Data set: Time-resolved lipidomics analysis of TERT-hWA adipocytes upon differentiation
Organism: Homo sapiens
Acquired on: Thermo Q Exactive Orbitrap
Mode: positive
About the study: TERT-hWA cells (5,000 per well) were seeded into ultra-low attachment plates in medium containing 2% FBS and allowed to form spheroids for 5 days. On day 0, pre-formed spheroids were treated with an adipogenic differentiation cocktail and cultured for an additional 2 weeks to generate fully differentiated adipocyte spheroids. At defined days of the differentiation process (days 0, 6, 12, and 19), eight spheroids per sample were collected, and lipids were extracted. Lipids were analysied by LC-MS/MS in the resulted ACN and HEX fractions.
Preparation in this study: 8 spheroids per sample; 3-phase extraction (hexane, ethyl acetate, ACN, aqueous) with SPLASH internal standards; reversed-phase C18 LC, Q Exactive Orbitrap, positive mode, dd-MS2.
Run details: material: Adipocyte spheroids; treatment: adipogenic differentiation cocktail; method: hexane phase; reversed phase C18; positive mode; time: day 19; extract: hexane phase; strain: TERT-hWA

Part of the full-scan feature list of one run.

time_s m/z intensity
919 377.3266 5.7e4
919 974.8137 5.3e4
919 295.2119 4.5e4
919 272.2223 4.3e4
922 722.6292 2.2e5
922 264.9285 7.3e4
922 728.5888 5.8e4
924 301.1617 5.8e4
927 383.3153 2.4e5
927 740.6766 1.8e5
927 726.6590 9.9e4
927 1051.8151 9.5e4
927 896.7974 6.7e4
927 829.6279 6.3e4
927 356.3890 5.4e4
927 560.4237 5.1e4
930 670.5991 3.0e5
930 821.5170 1.3e5
930 429.3193 5.4e4
932 514.8762 4.9e4
935 454.2936 4.1e4
938 774.5750 1.7e5
938 779.5300 1.4e5
938 755.5614 1.3e5
938 717.5439 1.3e5
938 645.5438 8.6e4
938 640.5888 6.5e4
938 442.3034 4.5e4
938 358.8544 3.7e4
940 850.7499 4.9e4
940 366.2642 4.8e4
943 773.6062 1.7e5
943 796.6823 1.3e5
943 701.4095 6.0e4
943 271.0331 5.7e4
943 604.7909 4.7e4
943 429.2618 4.5e4
943 263.0818 4.1e4
946 536.8032 5.3e4
946 571.4363 5.2e4
946 337.2352 4.0e4
948 722.6305 2.0e5
948 727.5861 1.5e5
948 557.4461 4.4e4
948 631.8100 3.9e4
954 549.4885 1.2e5
954 821.7221 9.8e4
954 547.4730 7.3e4
957 817.6894 2.9e5
957 812.7341 2.6e5
957 815.6742 1.6e5
957 810.7188 1.4e5
957 888.7658 1.4e5
957 675.5548 7.4e4
962 893.7222 1.3e5
962 888.7135 6.0e4
962 322.2226 4.6e4
965 1008.3104 2.3e5
965 857.6631 1.4e5
965 777.8135 5.2e4
965 335.1748 4.8e4
965 332.3314 4.6e4
965 666.6879 4.5e4
967 883.6783 1.4e5
967 1106.8663 7.6e4
967 329.2300 5.7e4
967 332.9157 5.4e4
967 563.3702 4.2e4
973 793.6326 2.3e5
973 529.4621 9.7e4
975 710.5654 1.1e5
975 1105.8630 9.7e4
975 710.5783 8.4e4
975 715.5192 5.8e4
975 393.2879 5.5e4
975 429.3192 5.2e4
978 794.7235 2.1e5
978 780.7076 1.2e5
978 437.3627 1.0e5
978 816.7101 6.2e4
978 285.2426 5.3e4
978 352.2482 5.2e4
978 288.1806 5.0e4
978 478.1788 4.7e4
981 647.5591 1.6e5
981 820.7392 7.9e4
981 753.6802 6.5e4
981 377.3267 4.8e4
981 299.2583 4.6e4
983 642.6040 1.0e5
986 814.6936 1.1e5
986 615.4881 4.9e4
986 300.2169 4.5e4
989 411.3473 7.2e4
989 293.1733 5.1e4
989 434.7807 4.7e4
991 886.7684 4.3e4
991 266.1966 4.2e4
994 750.6617 1.5e5
994 431.9178 7.8e4
